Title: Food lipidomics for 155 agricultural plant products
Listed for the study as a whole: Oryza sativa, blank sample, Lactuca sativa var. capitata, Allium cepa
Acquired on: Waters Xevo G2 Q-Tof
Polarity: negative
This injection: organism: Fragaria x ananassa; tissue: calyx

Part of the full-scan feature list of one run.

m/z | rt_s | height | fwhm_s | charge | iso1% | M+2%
210.943 | 806 | 3.6e2 | 2 | - | - | -
162.833 | 807 | 1.4e2 | 4 | - | - | -
146.965 | 807 | 2.3e2 | 2 | - | - | -
274.739 | 807 | 1.4e2 | 2 | - | - | -
174.956 | 808 | 2.3e2 | 3 | - | - | -
261.890 | 808 | 1.1e2 | 2 | - | - | -
132.868 | 808 | 5.8e2 | 2 | - | - | -
187.862 | 808 | 5.6e2 | 4 | - | - | -
182.956 | 808 | 2.0e2 | 2 | - | - | -
180.925 | 809 | 3.8e2 | 3 | - | - | -
162.840 | 809 | 3.8e2 | 2 | - | - | -
134.864 | 809 | 5.3e2 | 1 | - | - | -
221.840 | 809 | 1.9e2 | 2 | - | - | -
109.044 | 809 | 4.0e2 | 2 | - | - | -
182.924 | 809 | 2.8e2 | 3 | - | - | -
195.812 | 809 | 1.6e2 | 3 | - | - | -
141.868 | 810 | 1.2e2 | 3 | - | - | -
320.717 | 810 | 3.7e2 | 3 | - | - | -
136.050 | 810 | 2.0e2 | 4 | - | - | -
102.951 | 810 | 1.3e2 | 2 | - | - | -
124.051 | 811 | 1.4e2 | 3 | - | - | -
134.866 | 811 | 2.8e2 | 2 | - | - | -
189.858 | 811 | 2.7e2 | 4 | - | - | -
210.949 | 811 | 3.0e2 | 10 | - | - | -
123.056 | 812 | 2.6e2 | 2 | - | - | -
318.721 | 812 | 2.3e2 | 4 | - | - | -
145.043 | 812 | 2.0e2 | 3 | - | - | -
142.888 | 812 | 1.1e2 | 3 | - | - | -
276.736 | 812 | 1.4e2 | 3 | - | - | -
134.869 | 813 | 4.0e2 | 2 | - | - | -
191.020 | 813 | 1.8e2 | 2 | - | - | -
144.881 | 813 | 4.1e2 | 2 | - | - | -
134.861 | 813 | 3.3e2 | 2 | - | - | -
160.844 | 813 | 1.5e2 | 4 | - | - | -
143.865 | 814 | 2.8e2 | 2 | - | - | -
136.864 | 814 | 1.6e2 | 3 | - | - | -
160.841 | 814 | 3.8e2 | 1 | - | - | -
221.842 | 814 | 2.1e2 | 2 | - | - | -
197.805 | 814 | 1.6e2 | 1 | - | - | -
214.879 | 815 | 1.6e2 | 2 | - | - | -
109.045 | 815 | 5.4e2 | 2 | - | - | -
189.857 | 815 | 1.7e2 | 4 | - | - | -
130.040 | 815 | 1.5e2 | 2 | - | - | -
121.039 | 815 | 2.6e2 | 4 | - | - | -
168.887 | 815 | 1.2e2 | 3 | - | - | -
219.847 | 816 | 5.0e2 | 4 | - | - | -
160.053 | 816 | 1.0e2 | 1 | - | - | -
320.718 | 816 | 2.6e2 | 6 | - | - | -
136.863 | 816 | 3.4e2 | 2 | - | - | -
132.868 | 817 | 4.9e2 | 3 | - | - | -
109.040 | 817 | 5.0e2 | 7 | - | - | -
106.039 | 817 | 3.4e2 | 2 | - | - | -
160.841 | 817 | 3.0e2 | 2 | - | - | -
191.020 | 817 | 1.2e2 | 2 | - | - | -
182.924 | 818 | 2.8e2 | 2 | - | - | -
232.762 | 818 | 1.1e2 | 2 | - | - | -
134.866 | 818 | 6.0e2 | 1 | - | - | -
162.838 | 818 | 2.6e2 | 1 | - | - | -
197.810 | 818 | 2.5e2 | 2 | - | - | -
134.037 | 818 | 1.6e2 | 3 | - | - | -
320.715 | 818 | 3.9e2 | 1 | - | - | -
133.014 | 818 | 3.5e2 | 2 | - | - | -
121.037 | 819 | 1.2e2 | 2 | - | - | -
142.881 | 819 | 2.0e2 | 2 | - | - | -
180.837 | 819 | 5.7e2 | 2 | - | - | -
276.739 | 819 | 2.5e2 | 3 | - | - | -
210.946 | 820 | 3.8e2 | 2 | - | - | -
160.840 | 820 | 2.6e2 | 1 | - | - | -
255.825 | 821 | 2.3e2 | 2 | - | - | -
162.834 | 821 | 1.8e2 | 2 | - | - | -
180.841 | 822 | 6.8e2 | 6 | - | - | -
142.883 | 822 | 3.9e2 | 1 | - | - | -
107.025 | 822 | 3.2e2 | 1 | - | - | -
180.925 | 822 | 2.8e2 | 4 | - | - | -
132.867 | 822 | 4.9e2 | 4 | - | - | -
182.924 | 822 | 2.8e2 | 3 | - | - | -
178.979 | 823 | 2.3e2 | 1 | - | - | -
162.843 | 823 | 2.2e2 | 3 | - | - | -
136.860 | 823 | 1.4e2 | 4 | - | - | -
146.939 | 823 | 2.1e2 | 2 | - | - | -
278.739 | 823 | 3.6e2 | 3 | - | - | -
206.967 | 823 | 1.9e2 | 2 | - | - | -
160.840 | 823 | 2.2e2 | 2 | - | - | -
261.891 | 824 | 2.0e2 | 2 | - | - | -
135.022 | 824 | 1.1e2 | 3 | - | - | -
320.716 | 824 | 6.1e2 | 1 | - | - | -
148.049 | 824 | 1.0e2 | 2 | - | - | -
144.880 | 824 | 1.8e2 | 2 | - | - | -
132.871 | 825 | 2.9e2 | 4 | - | - | -
119.024 | 825 | 1.2e2 | 2 | - | - | -
322.718 | 825 | 5.1e2 | 3 | - | - | -
142.880 | 825 | 2.9e2 | 3 | - | - | -
174.953 | 825 | 2.2e2 | 2 | - | - | -
324.708 | 825 | 1.6e2 | 3 | - | - | -
189.859 | 825 | 2.0e2 | 5 | - | - | -
120.054 | 825 | 1.5e2 | 3 | - | - | -
210.950 | 826 | 2.2e2 | 3 | - | - | -
180.924 | 827 | 4.7e2 | 2 | - | - | -
107.024 | 827 | 2.4e2 | 2 | - | - | -
195.809 | 828 | 2.6e2 | 4 | - | - | -
